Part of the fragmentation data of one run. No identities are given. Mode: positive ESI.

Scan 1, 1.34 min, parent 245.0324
strong (>30%): 120.0699 217.0883
medium (5-30%): 142.9595 144.1165 186.2090 206.9595 209.0166 215.1343 222.8974 227.1196
weak (<5%): 187.0534 200.0964 201.1384 216.0845

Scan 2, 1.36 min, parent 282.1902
strong (>30%): 180.0015 247.2081 265.2775
medium (5-30%): 107.1377 109.0285 123.0894 135.0905 153.0295 163.1274 177.0719 181.1060 182.0753 248.0934 263.1638

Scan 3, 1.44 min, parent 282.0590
strong (>30%): 180.0160 247.2214 263.1598 265.2087
medium (5-30%): 111.1233 149.0992 152.9825 163.1603 165.1602 181.1799 195.1090 205.0639 245.1766 262.1847

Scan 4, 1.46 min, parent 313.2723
strong (>30%): 103.1331 109.1050 123.1194 172.1511 201.8527 221.1313 224.0804 236.9600 253.1470 255.1091 257.1164 295.0896 297.1362 299.8348

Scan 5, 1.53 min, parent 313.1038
strong (>30%): 107.0224 135.0529 197.9591 237.2115 251.9607 257.3178 277.1083 290.8052 293.1867 294.0988 295.0378 295.9947 298.9414 309.1172

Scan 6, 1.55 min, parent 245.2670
strong (>30%): 120.1429 217.0624
medium (5-30%): 172.0896 181.0966 185.2092 186.1876 187.0606 197.0066 199.0987 209.8656 215.1084 224.9219 227.2092 229.1154

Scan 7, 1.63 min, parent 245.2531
strong (>30%): 120.0657 186.1690 217.0682
medium (5-30%): 135.0218 144.1218 154.9282 172.1469 183.8968 187.2292 214.9155 215.0917 226.0687 227.0636 243.2094

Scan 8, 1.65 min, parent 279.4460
strong (>30%): 153.0186 180.0328
medium (5-30%): 149.0321 157.1125 158.0786 175.0743 181.9981 190.1495 191.0218 230.0487 252.1711 261.0555 261.9933 263.9588

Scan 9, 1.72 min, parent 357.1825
strong (>30%): 133.0691 145.1446 154.0532 271.0854 285.8658 291.1350 314.7108 321.2503 326.0530 337.1824 339.0533 339.3579 340.1035
medium (5-30%): 282.9906

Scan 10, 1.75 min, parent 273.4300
strong (>30%): 144.0634 256.1239
medium (5-30%): 143.0802 145.0850 200.0532 255.0757 256.9822

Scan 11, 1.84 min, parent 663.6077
strong (>30%): 495.2457 551.2694 607.3022
medium (5-30%): 496.2075 551.4669 552.2198 599.7332 607.4128 608.2727 612.8851 617.7730 639.8973 646.0921 647.0308

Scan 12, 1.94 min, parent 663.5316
strong (>30%): 551.2698 607.3178 608.3049
medium (5-30%): 452.7722 495.1828 495.4527 496.2705 552.2411 553.3674 584.3031 599.6975 601.7123 613.8657 644.0894

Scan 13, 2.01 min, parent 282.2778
strong (>30%): 135.0669 180.0666 247.1794 265.1669
medium (5-30%): 136.9600 139.0576 148.9487 149.1652 163.0842 177.1774 248.2377 252.0350 263.0489 263.2441

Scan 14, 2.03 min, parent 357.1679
strong (>30%): 133.0838 181.0859 210.9597 226.9619 283.2562 294.1404 337.1696 339.2319 352.9286
medium (5-30%): 163.1153 176.9633 269.9594 282.1177 334.0956

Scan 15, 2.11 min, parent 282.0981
strong (>30%): 180.0390 247.2158 265.1776
medium (5-30%): 125.0825 135.0381 149.0889 177.0617 181.0591 182.0134 193.1305 245.2182 248.1954 262.1167 263.1685

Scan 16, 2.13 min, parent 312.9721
strong (>30%): 109.0510 131.0718 237.2125 253.9999 257.2625 277.1276 281.0842 297.0445
medium (5-30%): 149.1959 255.0844 267.1156 285.9600 290.7404 291.9077

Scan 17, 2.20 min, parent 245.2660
strong (>30%): 120.0823 186.2239 199.0504 217.0656 228.0633
medium (5-30%): 144.1551 155.0824 172.1297 173.1171 187.0248 197.1061 214.9958 218.1469 227.0258

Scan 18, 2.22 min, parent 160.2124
strong (>30%): 132.1208 141.8892
medium (5-30%): 115.0203 140.0220 141.0509 142.0952 142.9894

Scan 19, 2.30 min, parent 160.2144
strong (>30%): 114.8452 115.0589 128.9431 132.1487 140.0114 141.9541 142.8654
medium (5-30%): 108.0488 118.0513 131.9575 140.9531

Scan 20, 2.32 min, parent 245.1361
strong (>30%): 120.1513 186.1439 217.0556
medium (5-30%): 131.0826 181.0534 187.2080 199.0225 199.7615 209.1188 215.0661 220.9905 225.0546 226.0531 227.0872

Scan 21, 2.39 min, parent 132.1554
strong (>30%): 111.9594 129.9593

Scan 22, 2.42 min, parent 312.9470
strong (>30%): 109.0770 123.1153 163.0107 189.0220 214.8660 220.1081 237.2083 238.0847 253.0372 253.9145 283.1174 293.1471 295.2221 312.9489

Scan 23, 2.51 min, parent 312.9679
strong (>30%): 109.0541 133.1084 135.0478 237.0297 263.0854 266.8754 270.0235 276.0219 278.2813 283.0653 294.1042 294.2749 299.9606 310.8034

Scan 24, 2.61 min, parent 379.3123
strong (>30%): 158.9592 236.9906 273.0842 292.0528 319.0466 325.8662 334.7719 339.1183 340.1155 353.9705 355.0011 361.2205 364.8969 375.1524

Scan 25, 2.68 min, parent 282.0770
strong (>30%): 179.9983 247.2681 265.2070
medium (5-30%): 121.0915 149.1188 163.0473 167.0787 177.1396 195.0522 212.0653 219.0672 245.1098 248.2394 263.1784

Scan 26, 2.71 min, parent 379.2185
strong (>30%): 195.1091 203.0844 247.0844 251.0686 265.8030 278.2404 296.0059 342.1392 353.9926 357.9241 359.9369 361.0903 362.0168 368.7092

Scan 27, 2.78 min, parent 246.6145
strong (>30%): 120.0716 215.0399 217.1315
medium (5-30%): 121.1037 131.1156 144.0220 149.0650 189.0910 200.0558 200.9456 208.9724 218.1273 226.8822 227.1799

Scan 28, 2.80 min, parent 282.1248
strong (>30%): 179.9817 247.1815 265.1790
medium (5-30%): 107.0299 121.0455 135.1364 137.1635 147.0623 149.1460 177.0175 181.9683 245.0376 263.1053 264.2338

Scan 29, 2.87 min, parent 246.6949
strong (>30%): 120.0720 217.0757
medium (5-30%): 121.0584 153.1782 154.0219 183.0219 187.0656 215.1844 218.0907 223.8845 227.0960 228.9341 229.1570 231.0392

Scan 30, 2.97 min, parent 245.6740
strong (>30%): 120.1160 217.0549
medium (5-30%): 121.0191 159.0435 161.1124 173.1155 188.8348 199.9205 226.0535 226.9527 228.9486
weak (<5%): 117.9312 199.2090

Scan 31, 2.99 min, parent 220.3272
strong (>30%): 161.0627 171.0842 176.9734 202.0630 209.9592
medium (5-30%): 161.8967 175.1778 177.8014 195.9586 199.8655
weak (<5%): 146.1431

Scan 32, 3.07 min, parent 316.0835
strong (>30%): 102.0908
medium (5-30%): 123.0840 145.8968 254.9301 297.0942 299.1616

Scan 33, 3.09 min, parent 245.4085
strong (>30%): 120.1022 186.1934 217.0536
medium (5-30%): 144.0673 172.0238 181.0359 200.0461 201.2094 208.2093 214.9998 226.0307 227.0920 228.1153 236.0212

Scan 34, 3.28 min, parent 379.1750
strong (>30%): 216.9819 233.7736 319.0554 325.0845 331.0538 333.9777 339.7856 360.1598 360.9469 361.9273 363.2280 364.9272
medium (5-30%): 133.0352 242.9123

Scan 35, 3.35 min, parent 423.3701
strong (>30%): 186.9905 238.9979 306.0530 335.2338 338.0149 351.2051 362.9293 379.1525 404.1399 405.0859 407.1118
medium (5-30%): 362.1162 377.9416 403.8107

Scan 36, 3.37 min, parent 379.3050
strong (>30%): 279.0131 289.0220 295.1729 298.0076 333.0258 336.2676 338.0138 343.8053 347.9609 359.8543 360.8836 362.1948 363.8091 368.1787

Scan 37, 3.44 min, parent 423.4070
strong (>30%): 362.0606 379.1270 405.1039 406.0194 407.0012
medium (5-30%): 193.9912 302.8920 311.0372 324.1153 345.7417 364.0844 389.1008 404.1217 404.3149

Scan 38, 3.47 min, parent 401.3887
strong (>30%): 133.0369 145.0417 177.0318 295.0522 313.1179 357.1576
medium (5-30%): 147.0654 189.0089 195.1340 207.0821 215.0549 239.0845 251.0813 383.0901

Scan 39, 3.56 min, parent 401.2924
strong (>30%): 133.0366 145.0925 177.0828 189.0270 195.0619 207.0537 251.1367 295.0665 313.1420 357.1447
medium (5-30%): 215.0108 221.0282 358.0748 383.1200

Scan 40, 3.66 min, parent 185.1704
strong (>30%): 109.0209 125.0501 139.0444
medium (5-30%): 110.9571 121.1138 165.1142 165.9590

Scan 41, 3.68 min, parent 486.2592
strong (>30%): 319.9341 395.0141 423.1021 441.4903 441.9687 442.3388 442.7824 443.2866 443.9165 444.4537 444.7530 445.2274
medium (5-30%): 379.0200 469.8811

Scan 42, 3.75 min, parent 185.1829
strong (>30%): 123.0219 138.9281 164.9900 167.0219 182.9099
medium (5-30%): 111.1422 137.0509 141.0834 154.1784 155.0210 159.9270
weak (<5%): 139.9546 142.9536 153.0786

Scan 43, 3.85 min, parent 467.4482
strong (>30%): 302.9293 379.1536 421.2413 423.1577 424.2498 428.4632 449.2811
medium (5-30%): 228.0529 273.0811 280.9403 361.0531 404.9906 406.2107 450.1030

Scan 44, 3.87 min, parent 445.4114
strong (>30%): 133.0875 145.0610 177.0518 189.0461 195.0889 215.0677 239.1145 251.1067 295.0865 339.1396 357.1031 401.1512
medium (5-30%): 207.1013 283.1193

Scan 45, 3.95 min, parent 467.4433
strong (>30%): 423.1289
medium (5-30%): 215.1718 217.0844 317.0285 333.2405 379.1412 405.2240 412.8657 423.4502 424.9923 425.1728 428.1157 448.0591 449.2349

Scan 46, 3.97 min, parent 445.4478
strong (>30%): 133.0748 145.0851 177.0514 189.0295 195.0470 239.0703 251.0762 295.0824 339.1499 357.1399 401.1883
medium (5-30%): 207.0941 215.1224 427.2058

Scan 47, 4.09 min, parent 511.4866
strong (>30%): 467.2222
medium (5-30%): 215.0747 287.1941 361.1703 379.1327 399.1055 405.0824 423.1830 449.2115 458.0016 475.0529 480.4598 492.1927 493.2532

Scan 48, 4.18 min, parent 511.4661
strong (>30%): 467.1911
medium (5-30%): 254.9905 272.2102 307.0233 361.0627 423.1267 449.1492 450.1090 467.2966 468.1378 469.1711 470.1467 492.1728 494.9529

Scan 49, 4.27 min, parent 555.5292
strong (>30%): 467.0955 511.2656
medium (5-30%): 213.0217 271.0530 405.2091 407.1349 449.1317 465.0536 490.8999 493.2056 510.1155 512.2258 537.2375 538.2407

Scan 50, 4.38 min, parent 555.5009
strong (>30%): 490.9906 493.0869 511.2621 512.1002 537.1407
medium (5-30%): 301.1154 305.1499 357.0844 397.8345 406.2093 407.1156 408.0222 423.1390 530.5940

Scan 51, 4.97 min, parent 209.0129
strong (>30%): 131.1200 133.0603 145.1214 148.0565 151.0599 163.1076 175.0420 179.0696 189.0375
medium (5-30%): 134.9593 147.1167 161.0644 167.0843 188.7724

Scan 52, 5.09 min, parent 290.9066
strong (>30%): 246.9810
medium (5-30%): 147.0844 229.1176 244.0531 245.0476 246.0269 249.0624 255.0530 259.1090 260.9603 261.1519 271.1809 272.9845
weak (<5%): 202.9592

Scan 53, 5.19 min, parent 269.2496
strong (>30%): 141.0658 207.0675 209.0928 225.0850 233.0793 251.0785
medium (5-30%): 111.0877 165.0636 175.1097 177.0785 179.1093 181.0522 205.0454 219.0655

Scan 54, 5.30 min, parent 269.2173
strong (>30%): 141.0235 207.0824 209.0642 225.0643 233.0570 251.0838
medium (5-30%): 111.0616 139.0720 165.0408 175.1252 181.1028 205.0749 219.0635 223.1534

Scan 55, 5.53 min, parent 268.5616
strong (>30%): 207.0559 209.1362 225.0863 251.0746
medium (5-30%): 111.0733 139.0533 141.0437 165.1062 167.0215 195.0559 219.0729 224.0915 226.0892 233.0626

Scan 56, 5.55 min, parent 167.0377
strong (>30%): 103.0535 105.0711 109.1462 125.0198 147.0511

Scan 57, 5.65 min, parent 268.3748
strong (>30%): 141.0480 207.0378 209.0900 225.0496 233.0621 251.0677
medium (5-30%): 165.1572 167.0280 179.0725 195.1050 219.0236 224.0274 237.0688 249.0199

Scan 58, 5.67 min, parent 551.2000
strong (>30%): 341.0898 533.1853
medium (5-30%): 313.1129 314.1400 342.0876 369.0466 387.1325 429.0718 515.0933 534.2014 535.1375
weak (<5%): 370.0642

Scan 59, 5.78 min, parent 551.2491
strong (>30%): 533.2061
medium (5-30%): 313.0901 341.1108 533.9780 534.2343
weak (<5%): 441.1442

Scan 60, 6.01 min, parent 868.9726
strong (>30%): 398.3182 706.4481 707.4090 722.4279 723.3972
medium (5-30%): 399.3245 560.3140 708.4368 724.4246 850.4751

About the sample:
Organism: Fungi
MS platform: amaZon X
Preparation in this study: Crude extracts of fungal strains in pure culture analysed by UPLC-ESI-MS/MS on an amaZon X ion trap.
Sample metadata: setting: root endosphere isolate; material: crude extract of pure fungal culture; method: UPLC-ESI-MS/MS, amaZon X
Project: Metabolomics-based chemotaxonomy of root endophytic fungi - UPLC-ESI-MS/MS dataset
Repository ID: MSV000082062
